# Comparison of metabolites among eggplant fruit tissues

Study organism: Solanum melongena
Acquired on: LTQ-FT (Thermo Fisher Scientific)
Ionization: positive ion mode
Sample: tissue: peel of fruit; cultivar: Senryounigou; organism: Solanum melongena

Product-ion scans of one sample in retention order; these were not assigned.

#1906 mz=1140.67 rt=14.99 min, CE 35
[1081.57, 1.00] [1082.67, 0.62] [1083.61, 0.27] [1084.61, 0.07] [1121.70, 0.38] [1122.69, 0.24] [1123.75, 0.09] [1124.63, 0.05]

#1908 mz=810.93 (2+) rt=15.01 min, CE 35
[666.15, 0.20] [680.07, 0.65] [681.04, 0.15] [722.40, 0.10] [723.09, 0.11] [727.70, 0.06] [736.67, 1.00] [737.55, 0.15] [788.15, 0.14] [793.21, 0.08] [994.47, 0.07] [1065.57, 0.10] [1066.64, 0.05] [1164.56, 0.22] [1165.58, 0.13] [1166.64, 0.04] [1221.62, 0.11] [1222.67, 0.06] [1223.69, 0.04]

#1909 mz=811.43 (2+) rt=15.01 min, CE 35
[666.12, 0.16] [680.10, 0.58] [681.10, 0.15] [722.70, 0.15] [736.63, 1.00] [737.56, 0.22] [788.11, 0.16] [793.13, 0.10] [794.07, 0.04] [994.57, 0.05] [1065.53, 0.07] [1066.61, 0.05] [1164.62, 0.18] [1165.61, 0.11] [1221.63, 0.10] [1222.57, 0.05]

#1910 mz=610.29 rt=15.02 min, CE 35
[195.14, 0.18] [236.15, 0.08] [365.23, 0.13] [366.32, 0.05] [368.44, 0.10] [369.43, 0.04] [396.39, 0.09] [397.32, 0.98] [398.32, 0.25] [436.23, 0.14] [437.33, 0.05] [448.28, 1.00] [449.38, 0.26] [577.35, 0.21] [578.39, 0.09] [591.36, 0.04]

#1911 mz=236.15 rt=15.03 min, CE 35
[72.03, 0.07] [86.11, 0.20] [89.06, 0.09] [114.13, 0.07] [115.11, 0.06] [147.09, 0.17] [176.19, 0.07] [218.14, 1.00] [219.16, 0.14]

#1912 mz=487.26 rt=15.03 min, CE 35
[222.19, 0.11] [236.39, 0.05] [291.30, 0.06] [293.35, 0.08] [303.21, 0.06] [310.28, 1.00] [311.22, 0.10] [469.31, 0.94] [470.30, 0.51] [471.26, 0.10] [477.48, 0.08]

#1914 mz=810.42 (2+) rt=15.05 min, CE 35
[308.26, 0.05] [439.14, 0.05] [456.25, 0.05] [665.77, 0.14] [666.61, 0.22] [679.85, 0.61] [680.56, 0.63] [681.52, 0.06] [722.53, 0.15] [723.22, 0.17] [727.73, 0.09] [728.40, 0.04] [736.37, 1.00] [737.07, 0.95] [738.16, 0.08] [788.05, 0.28] [788.87, 0.07] [792.89, 0.07] [793.64, 0.11] [994.58, 0.06] [995.48, 0.05] [1065.57, 0.14] [1066.49, 0.08] [1136.68, 0.04] [1164.57, 0.36] [1165.64, 0.26] [1166.70, 0.07] [1221.57, 0.15] [1222.60, 0.12]

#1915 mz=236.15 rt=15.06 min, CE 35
[72.16, 0.07] [86.19, 0.12] [89.17, 0.10] [114.08, 0.06] [115.19, 0.07] [147.09, 0.19] [176.28, 0.06] [218.12, 1.00] [219.19, 0.14]

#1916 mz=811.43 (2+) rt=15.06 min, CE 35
[665.84, 0.10] [666.64, 0.08] [680.10, 0.61] [681.11, 0.11] [722.68, 0.16] [727.67, 0.05] [736.61, 1.00] [737.52, 0.23] [787.93, 0.10] [788.55, 0.14] [793.41, 0.08] [994.56, 0.04] [1065.56, 0.10] [1066.54, 0.04] [1164.60, 0.20] [1165.58, 0.13] [1166.62, 0.06] [1221.63, 0.08] [1222.72, 0.05]

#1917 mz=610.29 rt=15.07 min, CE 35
[195.16, 0.12] [236.12, 0.08] [365.24, 0.10] [368.19, 0.10] [397.22, 1.00] [398.26, 0.22] [436.19, 0.12] [437.39, 0.04] [448.24, 0.99] [449.24, 0.27] [577.27, 0.19] [578.36, 0.08]

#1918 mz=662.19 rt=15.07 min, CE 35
[516.18, 0.05] [533.26, 1.00] [534.36, 0.24] [587.29, 0.15] [645.67, 0.08]

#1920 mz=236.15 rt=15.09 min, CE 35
[72.16, 0.06] [86.22, 0.06] [89.08, 0.09] [114.11, 0.08] [115.12, 0.07] [147.15, 0.19] [176.26, 0.07] [218.13, 1.00] [219.23, 0.16]
